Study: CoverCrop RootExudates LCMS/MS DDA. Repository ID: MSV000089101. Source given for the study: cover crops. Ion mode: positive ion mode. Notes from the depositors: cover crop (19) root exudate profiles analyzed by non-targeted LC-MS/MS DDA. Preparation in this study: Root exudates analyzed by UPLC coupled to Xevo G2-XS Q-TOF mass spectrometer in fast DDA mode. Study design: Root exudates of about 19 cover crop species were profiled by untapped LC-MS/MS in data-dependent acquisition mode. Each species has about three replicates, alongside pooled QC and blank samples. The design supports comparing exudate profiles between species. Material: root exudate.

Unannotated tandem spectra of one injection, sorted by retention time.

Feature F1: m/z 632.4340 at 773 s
productMz = [632.426, 615.488, 599.404, 598.417, 598.395, 597.396, 591.369, 587.300, 576.037, 519.404, 518.365, 503.372, 465.316, 415.285, 394.337, 386.350, 283.256, 189.004, 184.076, 183.142, 133.089, 117.095]
intensity = [676, 179, 999, 130, 543, 149, 149, 119, 129, 194, 169, 169, 114, 119, 139, 119, 179, 149, 114, 194, 154, 109]

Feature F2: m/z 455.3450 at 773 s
productMz = [415.310, 415.282, 415.189, 414.333, 414.279, 413.134, 412.716, 410.342, 363.661, 334.210, 319.218, 277.238, 258.949, 243.943, 179.110, 151.028, 149.027, 147.117, 121.101, 114.057, 109.104, 72.061]
intensity = [999, 133, 127, 139, 297, 157, 151, 145, 121, 151, 109, 109, 557, 109, 170, 145, 121, 151, 127, 145, 127, 127]

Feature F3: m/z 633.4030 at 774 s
productMz = [633.408, 616.284, 600.913, 594.335, 593.318, 591.509, 576.387, 562.320, 554.390, 523.264, 508.136, 497.205, 481.370, 456.879, 404.270, 398.186, 377.266, 355.271, 335.223, 210.145, 151.113, 134.092]
intensity = [999, 26, 79, 34, 23, 21, 23, 21, 20, 52, 22, 21, 28, 26, 22, 20, 29, 19, 25, 20, 21, 29]

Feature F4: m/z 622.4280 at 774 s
productMz = [586.588, 551.423, 542.330, 519.741, 500.398, 483.325, 481.283, 468.364, 456.426, 359.872, 335.154, 315.158, 309.201, 279.095, 269.004, 267.157, 238.186, 210.151, 206.881, 175.090, 152.110, 101.056]
intensity = [926, 585, 633, 585, 536, 560, 536, 511, 609, 585, 511, 487, 901, 950, 585, 731, 682, 999, 487, 633, 511, 560]

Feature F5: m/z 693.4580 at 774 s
productMz = [693.458, 658.491, 657.635, 657.409, 655.451, 653.442, 653.419, 653.204, 566.325, 563.398, 552.506, 519.357, 509.378, 493.235, 468.297, 437.252, 289.166, 283.280, 282.171, 225.117, 182.124, 182.114]
intensity = [999, 34, 30, 30, 74, 39, 53, 38, 29, 35, 54, 29, 28, 28, 35, 30, 59, 37, 30, 34, 43, 54]

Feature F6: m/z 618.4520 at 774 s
productMz = [578.414, 576.888, 560.469, 385.314, 349.230, 311.295, 306.210, 279.170, 250.136, 89.059]
intensity = [559, 728, 559, 542, 643, 660, 643, 542, 999, 576]

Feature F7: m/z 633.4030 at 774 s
productMz = [616.523, 615.748, 598.444, 573.542, 571.387, 540.982, 532.874, 532.852, 517.840, 510.902, 429.291, 387.106, 347.039, 328.291, 321.252, 299.141, 278.261, 269.034, 262.102, 236.118, 230.111, 197.107]
intensity = [314, 999, 314, 328, 385, 371, 799, 457, 628, 357, 600, 285, 428, 428, 385, 343, 585, 343, 385, 300, 328, 385]

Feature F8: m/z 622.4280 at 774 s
productMz = [604.578, 582.371, 582.275, 581.265, 577.457, 565.140, 553.121, 541.981, 539.352, 523.463, 488.340, 481.366, 442.314, 405.337, 349.304, 337.302, 273.147, 236.149, 151.076, 144.079, 133.086, 101.055]
intensity = [832, 500, 832, 687, 500, 479, 541, 687, 999, 999, 562, 894, 500, 728, 707, 562, 520, 479, 541, 520, 520, 500]

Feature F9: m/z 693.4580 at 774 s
productMz = [663.898, 647.429, 637.443, 596.409, 587.363, 582.393, 576.365, 575.342, 554.374, 552.512, 551.491, 520.271, 485.948, 485.178, 482.255, 456.312, 409.255, 365.235, 315.273, 279.089, 177.165, 104.103]
intensity = [590, 659, 500, 613, 477, 636, 772, 500, 863, 477, 545, 522, 999, 590, 545, 840, 522, 750, 863, 454, 522, 500]

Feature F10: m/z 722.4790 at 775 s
productMz = [722.490, 687.520, 678.932, 625.513, 619.370, 585.017, 574.341, 569.804, 557.507, 487.402, 485.264, 479.436, 474.061, 467.879, 388.050, 372.325, 320.212, 228.126, 210.161, 167.108, 138.093, 101.119]
intensity = [999, 14, 15, 16, 16, 14, 15, 19, 14, 18, 15, 14, 23, 21, 25, 16, 17, 18, 22, 14, 14, 15]

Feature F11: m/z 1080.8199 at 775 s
productMz = [1064.847, 1064.779, 1063.714, 1062.358, 1051.581, 1035.604, 999.563, 902.534, 865.371, 780.320, 750.274, 713.039, 667.537, 605.513, 569.128, 506.299, 468.287, 309.195, 247.153, 179.127, 175.096, 140.068]
intensity = [478, 847, 999, 543, 565, 586, 565, 565, 413, 456, 413, 912, 760, 391, 434, 434, 674, 717, 651, 521, 543, 434]

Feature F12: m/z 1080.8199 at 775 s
productMz = [1080.809, 1067.434, 1064.791, 1062.627, 997.711, 996.643, 961.072, 940.393, 935.364, 889.101, 874.955, 869.213, 809.533, 736.531, 717.441, 682.382, 611.622, 544.343, 515.278, 333.180, 267.188, 265.175]
intensity = [999, 59, 148, 59, 71, 112, 62, 80, 169, 56, 56, 74, 56, 166, 59, 74, 59, 71, 68, 71, 71, 101]

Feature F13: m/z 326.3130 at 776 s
productMz = [320.154, 285.042, 258.143, 257.226, 256.127, 255.116, 243.248, 187.079, 144.134, 142.125, 131.031, 116.103, 109.103, 107.085, 102.089, 98.968, 95.083, 88.076, 88.072, 83.084, 74.065, 57.070]
intensity = [270, 324, 270, 459, 553, 310, 445, 337, 337, 472, 324, 270, 283, 297, 378, 445, 270, 660, 270, 297, 999, 297]

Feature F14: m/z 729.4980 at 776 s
productMz = [729.501, 682.508, 675.405, 670.467, 669.567, 589.523, 589.506, 588.506, 553.172, 503.329, 475.378, 456.280, 438.682, 400.338, 384.193, 327.285, 294.276, 283.260, 280.263, 253.154, 227.130, 199.180]
intensity = [999, 15, 29, 21, 15, 79, 35, 21, 21, 21, 36, 19, 21, 24, 15, 19, 18, 15, 21, 15, 15, 18]

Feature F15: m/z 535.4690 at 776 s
productMz = [517.484, 499.420, 448.306, 405.212, 351.131, 281.274, 280.265, 275.032, 263.258, 263.244, 262.262, 262.252, 261.245, 255.252, 210.147, 196.141, 138.001, 129.077, 123.117, 108.079, 101.100, 100.108]
intensity = [266, 72, 75, 78, 81, 79, 220, 85, 999, 169, 710, 387, 81, 81, 507, 163, 69, 90, 208, 69, 94, 75]

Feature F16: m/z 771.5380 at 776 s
productMz = [771.549, 730.468, 714.155, 713.337, 700.444, 691.407, 687.477, 681.417, 584.442, 563.124, 544.386, 535.203, 528.534, 516.369, 510.835, 395.303, 308.160, 289.200, 233.171, 225.182, 175.132, 59.049]
intensity = [999, 9, 8, 9, 11, 20, 8, 11, 9, 8, 17, 14, 11, 17, 8, 8, 8, 8, 9, 10, 7, 10]

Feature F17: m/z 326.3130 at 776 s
productMz = [286.318, 285.300, 285.109, 271.275, 265.195, 254.101, 253.199, 214.217, 213.133, 201.132, 167.178, 161.099, 153.076, 153.070, 149.029, 135.125, 123.038, 102.091, 95.095, 91.060, 88.077, 74.060]
intensity = [551, 396, 654, 396, 465, 379, 862, 654, 414, 448, 396, 482, 468, 393, 706, 362, 465, 741, 500, 793, 999, 362]

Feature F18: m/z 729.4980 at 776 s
productMz = [729.505, 720.420, 712.625, 702.443, 699.418, 688.417, 670.945, 639.552, 633.307, 630.482, 601.349, 589.532, 468.233, 467.399, 465.303, 427.322, 401.229, 362.085, 346.162, 276.719, 233.171, 163.999]
intensity = [999, 21, 19, 20, 57, 18, 18, 22, 23, 22, 25, 94, 25, 31, 18, 22, 41, 26, 18, 29, 24, 19]

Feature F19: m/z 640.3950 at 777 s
productMz = [603.296, 600.949, 594.272, 583.388, 572.398, 523.313, 482.132, 477.328, 424.388, 395.098, 381.414, 317.139, 291.154, 242.175, 231.091, 226.122, 203.036, 192.150, 188.997, 151.096, 147.066, 116.108]
intensity = [423, 610, 610, 389, 407, 508, 407, 356, 356, 423, 457, 356, 593, 423, 356, 389, 694, 440, 999, 440, 407, 559]

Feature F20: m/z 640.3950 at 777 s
productMz = [600.385, 599.346, 594.447, 570.759, 558.379, 554.548, 526.288, 473.441, 452.363, 441.360, 418.166, 395.228, 394.182, 383.320, 303.135, 268.185, 266.131, 257.245, 225.105, 177.118, 100.109, 71.084]
intensity = [347, 832, 361, 999, 361, 444, 347, 513, 389, 333, 597, 305, 500, 305, 541, 555, 319, 319, 513, 319, 305, 291]

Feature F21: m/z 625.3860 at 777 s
productMz = [581.442, 541.366, 538.241, 535.526, 508.315, 477.386, 443.292, 432.317, 423.271, 423.217, 388.263, 377.281, 355.291, 354.212, 341.101, 320.257, 289.150, 238.174, 211.115, 157.056, 123.123, 109.107]
intensity = [184, 175, 272, 210, 210, 175, 202, 245, 202, 999, 193, 175, 193, 210, 175, 359, 254, 438, 210, 210, 333, 184]

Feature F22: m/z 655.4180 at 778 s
productMz = [655.426, 650.943, 637.516, 619.478, 614.420, 612.808, 603.404, 566.890, 563.394, 515.731, 485.220, 468.383, 444.296, 339.119, 332.905, 263.173, 239.181, 174.120, 159.138, 117.095, 108.087, 95.056]
intensity = [999, 30, 33, 38, 29, 44, 47, 29, 55, 29, 40, 30, 30, 34, 38, 27, 27, 28, 27, 73, 49, 37]

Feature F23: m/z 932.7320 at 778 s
productMz = [932.728, 905.111, 904.559, 900.527, 893.031, 859.359, 852.308, 831.230, 764.493, 724.470, 707.467, 680.899, 655.507, 591.347, 589.156, 488.685, 385.375, 263.124, 250.152, 223.140, 177.112, 133.093]
intensity = [999, 28, 27, 20, 26, 31, 22, 23, 20, 20, 23, 22, 26, 26, 39, 25, 20, 27, 22, 27, 39, 48]

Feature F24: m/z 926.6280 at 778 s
productMz = [926.638, 909.977, 875.626, 859.266, 838.409, 784.603, 783.496, 760.476, 760.438, 759.551, 759.464, 758.412, 667.647, 640.761, 636.018, 556.368, 552.499, 508.369, 489.189, 461.236, 385.164, 173.120]
intensity = [999, 47, 84, 44, 44, 44, 91, 47, 73, 42, 75, 42, 42, 51, 54, 42, 49, 44, 75, 47, 96, 82]

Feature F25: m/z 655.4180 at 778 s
productMz = [655.424, 637.242, 627.378, 620.344, 614.440, 556.318, 491.553, 467.367, 465.202, 442.190, 406.196, 384.054, 349.257, 343.180, 314.160, 309.263, 249.195, 215.050, 193.192, 129.052, 117.084, 59.051]
intensity = [999, 27, 26, 29, 27, 46, 50, 33, 26, 27, 29, 40, 37, 31, 33, 24, 29, 43, 29, 51, 33, 51]

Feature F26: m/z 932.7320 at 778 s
productMz = [932.722, 899.642, 890.115, 865.656, 865.632, 746.010, 730.421, 705.420, 688.415, 647.912, 569.418, 529.305, 441.278, 421.136, 342.352, 341.336, 315.309, 315.288, 265.174, 219.119, 177.113, 173.162]
intensity = [999, 22, 69, 32, 22, 21, 70, 30, 26, 38, 42, 26, 23, 30, 35, 43, 33, 43, 22, 21, 49, 27]

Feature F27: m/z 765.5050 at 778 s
productMz = [765.512, 760.557, 748.421, 723.488, 722.560, 715.951, 684.952, 625.527, 616.481, 578.416, 551.995, 547.321, 539.388, 522.379, 507.287, 373.109, 350.313, 325.234, 277.111, 233.116, 182.110, 164.013]
intensity = [999, 11, 20, 12, 19, 12, 11, 20, 11, 13, 12, 13, 11, 12, 25, 15, 30, 15, 11, 11, 12, 15]

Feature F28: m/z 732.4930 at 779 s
productMz = [732.501, 704.334, 657.514, 626.406, 617.367, 592.501, 577.523, 549.271, 506.365, 493.393, 489.339, 462.254, 448.247, 445.288, 435.411, 367.238, 361.251, 287.130, 223.239, 207.178, 195.003, 188.961]
intensity = [999, 14, 16, 14, 18, 23, 25, 14, 16, 20, 14, 27, 28, 14, 25, 14, 14, 24, 19, 15, 31, 15]

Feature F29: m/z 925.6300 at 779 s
productMz = [925.621, 865.595, 850.496, 850.397, 841.450, 802.944, 796.940, 791.210, 790.137, 788.332, 783.495, 774.929, 731.440, 699.545, 669.465, 665.322, 661.639, 629.312, 564.401, 554.437, 338.803, 173.113]
intensity = [999, 37, 45, 37, 57, 115, 53, 41, 68, 41, 37, 41, 43, 49, 39, 53, 59, 41, 59, 41, 37, 41]

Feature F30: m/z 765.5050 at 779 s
productMz = [723.498, 723.466, 721.543, 704.459, 693.511, 635.341, 599.444, 598.334, 563.408, 543.381, 516.962, 487.132, 465.697, 385.364, 379.254, 349.238, 301.066, 256.190, 233.169, 223.054, 123.045, 111.046]
intensity = [999, 999, 476, 571, 689, 476, 452, 476, 547, 476, 571, 571, 642, 808, 500, 903, 452, 500, 523, 571, 500, 571]

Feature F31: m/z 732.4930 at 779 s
productMz = [732.503, 714.826, 668.442, 617.134, 606.509, 592.540, 580.397, 578.531, 577.498, 564.331, 559.100, 522.126, 496.157, 495.816, 433.277, 355.194, 348.118, 317.241, 316.185, 269.250, 222.132, 145.097]
intensity = [999, 40, 28, 15, 23, 36, 23, 25, 16, 17, 17, 26, 17, 17, 15, 21, 25, 17, 30, 19, 19, 15]

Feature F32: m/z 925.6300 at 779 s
productMz = [925.632, 908.448, 883.575, 840.525, 840.487, 840.461, 833.589, 823.496, 811.430, 799.498, 758.532, 735.915, 639.373, 583.436, 506.335, 488.307, 485.393, 438.265, 429.086, 412.263, 386.234, 231.967]
intensity = [999, 344, 241, 264, 241, 253, 253, 276, 299, 287, 494, 241, 276, 241, 287, 459, 218, 218, 230, 321, 241, 218]

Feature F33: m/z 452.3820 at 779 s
productMz = [434.455, 433.883, 411.238, 299.184, 286.171, 243.225, 242.210, 239.152, 231.110, 229.202, 228.203, 228.190, 225.219, 225.210, 224.201, 210.184, 142.121, 128.107, 111.080, 100.113, 89.059, 83.086]
intensity = [47, 33, 46, 66, 34, 68, 999, 43, 41, 157, 314, 287, 35, 52, 351, 135, 79, 42, 32, 363, 49, 71]

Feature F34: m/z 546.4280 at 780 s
productMz = [530.492, 491.208, 417.267, 407.331, 402.980, 392.400, 369.166, 359.126, 347.119, 337.271, 332.225, 329.180, 309.217, 305.143, 259.090, 223.106, 210.185, 193.158, 138.056, 137.059, 128.075, 123.112]
intensity = [440, 189, 245, 475, 168, 217, 175, 168, 168, 189, 189, 238, 168, 161, 252, 210, 999, 175, 175, 168, 273, 154]

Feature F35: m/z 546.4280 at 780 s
productMz = [505.234, 501.854, 466.137, 464.789, 454.276, 429.122, 403.195, 385.051, 384.022, 359.296, 296.186, 266.993, 265.049, 250.148, 227.205, 215.143, 213.128, 210.184, 109.101, 92.062, 80.958, 80.945]
intensity = [124, 237, 170, 268, 113, 108, 108, 129, 283, 118, 175, 206, 129, 118, 190, 124, 211, 999, 113, 211, 139, 124]

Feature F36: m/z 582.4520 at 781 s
productMz = [571.735, 565.491, 565.466, 564.486, 564.452, 444.270, 410.302, 371.233, 341.321, 341.299, 298.198, 251.156, 243.196, 225.180, 225.168, 224.166, 207.082, 143.094, 142.084, 124.076, 99.081, 95.089]
intensity = [32, 77, 46, 65, 49, 32, 40, 39, 37, 102, 180, 100, 59, 71, 121, 999, 39, 98, 109, 284, 52, 33]

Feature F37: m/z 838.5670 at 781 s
productMz = [838.578, 824.683, 822.448, 821.606, 821.541, 811.469, 794.560, 793.335, 756.951, 722.527, 579.390, 564.210, 545.214, 483.135, 438.279, 425.366, 424.312, 362.260, 337.214, 281.277, 235.138, 167.065]
intensity = [999, 53, 49, 43, 51, 53, 72, 49, 49, 51, 51, 57, 70, 43, 60, 51, 45, 49, 43, 43, 40, 45]

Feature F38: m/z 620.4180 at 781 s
productMz = [608.644, 584.431, 566.487, 559.521, 558.529, 486.079, 428.065, 422.664, 419.231, 405.348, 383.200, 364.171, 354.225, 279.195, 273.166, 211.141, 205.099, 203.097, 165.126, 123.080, 117.088, 97.100]
intensity = [666, 555, 583, 888, 666, 833, 777, 666, 583, 694, 555, 555, 583, 999, 527, 611, 611, 805, 555, 611, 916, 583]

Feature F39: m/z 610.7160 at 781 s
productMz = [610.709, 593.494, 592.408, 574.461, 565.501, 565.375, 538.285, 527.387, 507.314, 495.271, 482.426, 431.173, 407.278, 368.331, 354.267, 301.146, 284.228, 210.197, 181.143, 180.136, 178.119, 137.107]
intensity = [999, 378, 160, 237, 141, 218, 141, 147, 250, 199, 167, 192, 147, 141, 237, 340, 186, 295, 173, 404, 167, 269]

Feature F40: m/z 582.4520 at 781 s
productMz = [582.458, 565.478, 565.462, 564.461, 536.293, 528.289, 474.377, 427.276, 342.327, 341.314, 341.293, 321.204, 298.204, 225.179, 225.169, 224.169, 224.159, 210.156, 193.201, 137.132, 125.059, 124.083]
intensity = [174, 280, 168, 475, 124, 103, 127, 86, 210, 392, 130, 239, 381, 94, 190, 999, 644, 91, 91, 80, 106, 183]

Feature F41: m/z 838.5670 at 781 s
productMz = [829.700, 825.551, 781.516, 780.574, 780.215, 774.224, 749.578, 739.278, 737.466, 722.728, 721.257, 637.209, 635.094, 541.915, 484.329, 436.708, 430.369, 375.136, 341.276, 327.729, 282.049, 175.132]
intensity = [454, 500, 568, 977, 454, 454, 500, 522, 863, 909, 568, 454, 750, 999, 454, 522, 432, 545, 454, 500, 432, 454]

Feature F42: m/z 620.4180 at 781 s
productMz = [620.426, 603.556, 585.439, 580.404, 579.422, 576.413, 576.338, 564.258, 535.322, 503.321, 453.357, 452.167, 451.020, 424.301, 358.063, 323.143, 293.167, 277.108, 263.172, 259.097, 253.140, 191.177]
intensity = [999, 56, 59, 64, 56, 56, 59, 56, 101, 123, 56, 67, 67, 128, 72, 56, 64, 117, 101, 88, 72, 101]

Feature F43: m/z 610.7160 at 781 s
productMz = [610.723, 592.288, 572.424, 569.322, 482.328, 417.044, 375.242, 369.250, 340.246, 313.289, 313.265, 283.262, 281.225, 280.239, 266.222, 256.220, 256.194, 185.140, 181.138, 180.148, 156.104, 139.101]
intensity = [999, 61, 102, 61, 67, 58, 72, 58, 52, 130, 87, 52, 91, 65, 80, 52, 52, 52, 56, 52, 58, 97]

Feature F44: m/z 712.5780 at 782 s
productMz = [695.481, 694.461, 667.540, 652.401, 630.948, 497.347, 423.036, 415.217, 402.806, 401.304, 390.293, 371.240, 341.349, 305.294, 289.205, 277.164, 239.153, 177.126, 164.005, 133.089, 89.068, 89.059]
intensity = [302, 322, 966, 273, 322, 341, 429, 322, 381, 478, 449, 293, 273, 361, 283, 439, 293, 302, 273, 999, 585, 625]

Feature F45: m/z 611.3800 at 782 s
productMz = [593.493, 575.412, 483.338, 470.313, 395.952, 391.318, 356.169, 354.135, 328.968, 327.246, 324.127, 303.104, 275.255, 265.171, 243.082, 238.172, 209.082, 198.083, 181.143, 179.065, 152.143, 117.089]
intensity = [294, 309, 352, 294, 529, 470, 309, 455, 352, 338, 294, 411, 720, 294, 500, 338, 279, 294, 999, 294, 602, 279]

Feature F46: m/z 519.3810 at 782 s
productMz = [502.419, 479.307, 479.258, 463.250, 407.356, 387.329, 338.959, 326.965, 311.297, 310.206, 306.143, 296.155, 292.995, 281.042, 253.193, 246.076, 200.851, 199.988, 196.133, 168.068, 115.051, 114.056]
intensity = [500, 500, 574, 500, 624, 824, 500, 574, 474, 674, 924, 500, 549, 500, 524, 549, 999, 524, 924, 699, 724, 899]

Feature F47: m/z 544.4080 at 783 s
productMz = [527.501, 527.315, 517.330, 498.388, 486.358, 446.343, 430.359, 429.303, 415.229, 354.661, 353.263, 315.888, 295.147, 290.158, 289.117, 263.126, 251.173, 249.253, 239.240, 233.052, 223.105, 199.086]
intensity = [583, 999, 782, 815, 449, 416, 633, 416, 466, 416, 366, 483, 333, 383, 333, 433, 549, 416, 399, 483, 416, 333]

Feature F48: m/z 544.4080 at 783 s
productMz = [538.303, 527.259, 526.485, 504.436, 503.370, 490.806, 472.407, 399.197, 385.254, 319.187, 264.148, 263.123, 250.142, 208.136, 207.096, 156.035, 149.100, 112.118, 111.115]
intensity = [541, 375, 957, 395, 500, 500, 458, 416, 520, 395, 437, 375, 999, 520, 500, 437, 375, 562, 520]

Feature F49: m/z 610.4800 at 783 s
productMz = [593.489, 592.523, 592.495, 592.482, 577.402, 573.463, 567.407, 424.236, 417.054, 354.262, 313.276, 310.212, 298.259, 298.236, 280.242, 280.227, 257.245, 181.142, 180.148, 180.137, 166.121, 162.139]
intensity = [149, 231, 567, 205, 79, 100, 82, 79, 85, 411, 122, 119, 85, 177, 195, 442, 79, 143, 387, 999, 110, 111]

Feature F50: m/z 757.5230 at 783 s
productMz = [757.523, 739.366, 712.535, 711.473, 699.478, 691.355, 659.456, 644.479, 642.410, 623.488, 572.260, 547.335, 530.388, 526.067, 421.124, 276.093, 213.102, 192.969, 185.089, 184.077, 184.071, 165.117]
intensity = [999, 53, 99, 53, 58, 49, 58, 81, 49, 65, 76, 51, 49, 81, 95, 67, 49, 79, 88, 85, 200, 60]

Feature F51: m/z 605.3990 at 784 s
productMz = [569.464, 565.383, 543.438, 533.399, 475.355, 403.329, 375.315, 367.363, 347.162, 321.126, 309.071, 307.083, 294.245, 291.251, 274.112, 196.089, 182.114, 109.102]
intensity = [694, 666, 888, 638, 916, 916, 500, 583, 999, 500, 610, 583, 555, 666, 610, 583, 638, 722]

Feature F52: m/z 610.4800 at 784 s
productMz = [593.500, 592.499, 552.513, 537.367, 520.388, 372.270, 354.269, 340.254, 314.280, 298.244, 298.234, 281.247, 281.232, 280.238, 280.226, 266.213, 198.156, 180.155, 180.142, 166.120, 152.142, 100.112]
intensity = [246, 539, 107, 173, 129, 100, 351, 244, 131, 141, 114, 87, 299, 388, 430, 121, 139, 129, 999, 102, 141, 107]

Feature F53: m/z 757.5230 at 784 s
productMz = [757.531, 739.503, 730.476, 722.626, 716.335, 676.409, 655.500, 589.369, 568.374, 543.359, 517.459, 493.395, 454.130, 366.153, 247.168, 195.003, 184.078, 166.092, 165.131, 117.072, 115.111, 59.051]
intensity = [999, 79, 53, 67, 53, 67, 69, 84, 50, 77, 98, 81, 55, 62, 67, 186, 265, 48, 65, 48, 65, 96]

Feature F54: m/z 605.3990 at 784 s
productMz = [605.403, 559.405, 543.400, 532.878, 532.346, 517.338, 505.320, 483.262, 461.408, 454.260, 447.334, 354.160, 309.305, 307.074, 263.128, 247.108, 235.136, 224.113, 223.118, 209.074, 183.073, 153.113]
intensity = [999, 221, 358, 789, 211, 242, 242, 221, 916, 421, 232, 242, 411, 221, 211, 242, 295, 326, 263, 274, 284, 453]

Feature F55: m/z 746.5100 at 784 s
productMz = [746.519, 731.512, 723.940, 703.570, 702.433, 700.403, 659.440, 629.522, 605.517, 561.441, 530.432, 530.388, 500.409, 453.360, 365.230, 363.940, 277.198, 265.177, 210.963, 177.110, 133.081, 121.098]
intensity = [999, 15, 22, 15, 14, 14, 16, 15, 20, 25, 14, 19, 15, 16, 17, 22, 15, 14, 14, 14, 17, 17]

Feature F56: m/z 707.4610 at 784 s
productMz = [702.049, 671.483, 667.441, 663.343, 661.395, 620.062, 608.258, 581.427, 565.507, 475.295, 451.231, 449.292, 439.255, 437.272, 424.221, 353.214, 302.715, 287.125, 269.248, 175.135, 167.979, 115.061]
intensity = [519, 442, 576, 500, 999, 519, 576, 653, 480, 557, 787, 787, 423, 423, 461, 557, 519, 557, 442, 423, 423, 557]

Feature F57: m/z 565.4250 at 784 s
productMz = [529.420, 525.379, 519.510, 518.378, 505.458, 503.411, 442.793, 441.802, 353.290, 326.293, 324.275, 312.294, 311.157, 284.254, 250.147, 233.147, 211.213, 182.160, 143.125, 129.054, 117.091, 81.074]
intensity = [347, 391, 550, 536, 854, 405, 999, 304, 999, 579, 550, 463, 825, 724, 347, 622, 550, 333, 738, 318, 478, 478]

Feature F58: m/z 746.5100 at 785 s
productMz = [746.518, 737.017, 729.647, 729.416, 718.094, 702.539, 701.400, 667.452, 650.977, 648.450, 605.546, 576.918, 570.540, 547.420, 522.742, 454.289, 444.314, 348.275, 301.168, 265.163, 251.126, 177.110]
intensity = [999, 20, 12, 14, 15, 26, 14, 14, 17, 12, 21, 14, 13, 21, 11, 16, 20, 21, 12, 13, 14, 23]

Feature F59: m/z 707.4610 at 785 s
productMz = [707.466, 689.944, 666.414, 663.466, 663.446, 647.521, 639.474, 635.190, 633.431, 627.594, 536.445, 465.263, 455.323, 435.269, 389.112, 336.250, 323.263, 303.009, 280.018, 154.091, 117.092, 87.049]
intensity = [999, 34, 41, 72, 40, 36, 34, 40, 51, 34, 116, 37, 40, 33, 53, 31, 34, 51, 36, 54, 70, 34]

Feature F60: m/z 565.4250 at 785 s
productMz = [554.842, 547.355, 531.395, 524.378, 497.375, 478.332, 442.808, 441.797, 430.943, 396.278, 373.345, 337.242, 313.219, 310.308, 309.173, 298.278, 290.229, 273.119, 247.145, 236.165, 225.964, 109.103]
intensity = [171, 179, 171, 479, 171, 300, 216, 999, 171, 195, 536, 162, 398, 211, 162, 162, 171, 162, 341, 179, 171, 284]
